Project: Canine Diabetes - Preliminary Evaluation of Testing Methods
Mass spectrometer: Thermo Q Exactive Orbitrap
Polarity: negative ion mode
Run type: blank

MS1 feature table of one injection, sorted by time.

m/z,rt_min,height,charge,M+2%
109.9997,0.05,1.5e5,-,-
104.0253,0.05,1.4e5,-,-
126.9051,0.05,1.0e5,-,-
91.0298,0.05,7.7e4,-,-
189.0531,0.05,1.6e5,-,-
162.0423,0.05,1.6e5,-,-
187.0487,0.05,1.6e5,-,-
187.0375,0.05,1.5e5,-,-
202.0483,0.05,1.5e5,-,-
177.0531,0.05,1.4e5,-,-
227.0548,0.05,1.4e5,-,-
96.0200,0.05,1.4e5,-,-
217.0591,0.05,1.4e5,-,-
176.0216,0.05,1.4e5,-,-
186.0533,0.05,1.3e5,-,-
173.0580,0.05,1.2e5,-,-
80.9163,0.05,1.2e5,-,-
194.0304,0.05,1.1e5,-,-
164.0579,0.05,1.1e5,-,-
78.9183,0.05,1.1e5,-,-
159.0676,0.05,1.1e5,-,-
201.0642,0.05,1.0e5,-,-
198.0534,0.05,1.0e5,-,-
203.0319,0.05,9.8e4,-,-
204.0638,0.05,9.8e4,-,-
137.0469,0.05,9.7e4,-,-
218.0426,0.05,9.2e4,-,-
212.0438,0.05,9.0e4,-,-
200.0328,0.05,8.9e4,-,-
160.0629,0.05,8.8e4,-,-
190.0373,0.05,8.5e4,-,-
214.0593,0.05,8.3e4,-,-
201.0531,0.05,8.2e4,-,-
215.0435,0.05,8.1e4,-,-
171.0676,0.05,8.1e4,-,-
229.0592,0.05,7.4e4,-,-
226.0596,0.05,7.4e4,-,-
230.0545,0.05,7.4e4,-,-
217.0705,0.05,7.0e4,-,-
168.9897,0.05,6.9e4,-,-
214.0482,0.05,6.7e4,-,-
232.0702,0.05,6.7e4,-,-
95.0360,0.05,6.6e4,-,-
148.0629,0.05,6.5e4,-,-
211.0484,0.05,6.4e4,-,-
220.0701,0.05,6.4e4,-,-
216.0638,0.05,6.2e4,-,-
246.0494,0.05,5.9e4,-,-
212.0326,0.05,5.0e4,-,-
235.0814,0.05,4.5e4,-,-
200.0685,0.05,4.4e4,-,-
179.0570,0.06,1.3e5,-,-
162.9825,0.06,9.5e4,-,-
123.0565,0.06,8.8e4,-,-
150.0670,0.06,6.8e4,-,-
134.0723,0.06,5.9e4,-,-
182.9886,0.06,3.8e4,-,-
452.9230,0.06,1.6e5,-,-
328.9038,0.06,1.6e5,-,-
114.9898,0.06,1.4e5,-,-
396.8913,0.06,1.2e5,-,-
216.8536,0.06,1.1e5,-,-
102.9329,0.06,8.4e4,-,-
171.9320,0.06,6.6e4,-,-
262.9115,0.06,5.9e4,-,-
386.8612,0.06,4.9e4,-,-
136.8950,0.06,4.6e4,-,-
148.9188,0.07,1.6e5,-,-
143.9237,0.07,1.5e5,-,-
136.8629,0.07,1.5e5,-,-
113.9808,0.07,1.4e5,-,-
308.8637,0.07,1.4e5,-,-
139.8971,0.07,1.4e5,-,-
320.8881,0.07,1.3e5,-,-
264.9343,0.07,1.0e5,-,-
462.8792,0.07,1.0e5,-,-
336.8589,0.07,9.1e4,-,-
137.0242,0.07,8.8e4,-,-
213.0551,0.07,8.1e4,-,-
177.8998,0.07,8.1e4,-,-
145.9418,0.07,6.6e4,-,-
300.9030,0.07,6.3e4,-,-
257.9184,0.07,5.9e4,-,-
133.9102,0.07,5.7e4,-,-
256.9204,0.07,4.4e4,-,-
377.0051,0.07,4.2e4,-,-
145.9313,0.07,3.8e4,-,-
90.9333,0.07,3.3e4,-,-
121.0408,0.07,1.4e5,-,-
140.9862,0.07,1.4e5,-,-
164.0466,0.07,1.3e5,-,-
127.0514,0.07,1.2e5,-,-
150.9829,0.07,1.1e5,-,-
95.0248,0.07,1.0e5,-,-
255.9161,0.07,9.8e4,-,-
207.9312,0.07,8.8e4,-,-
82.0294,0.07,6.4e4,-,-
185.9335,0.07,6.0e4,-,-
299.9189,0.07,5.4e4,-,-
196.8944,0.07,4.3e4,-,-
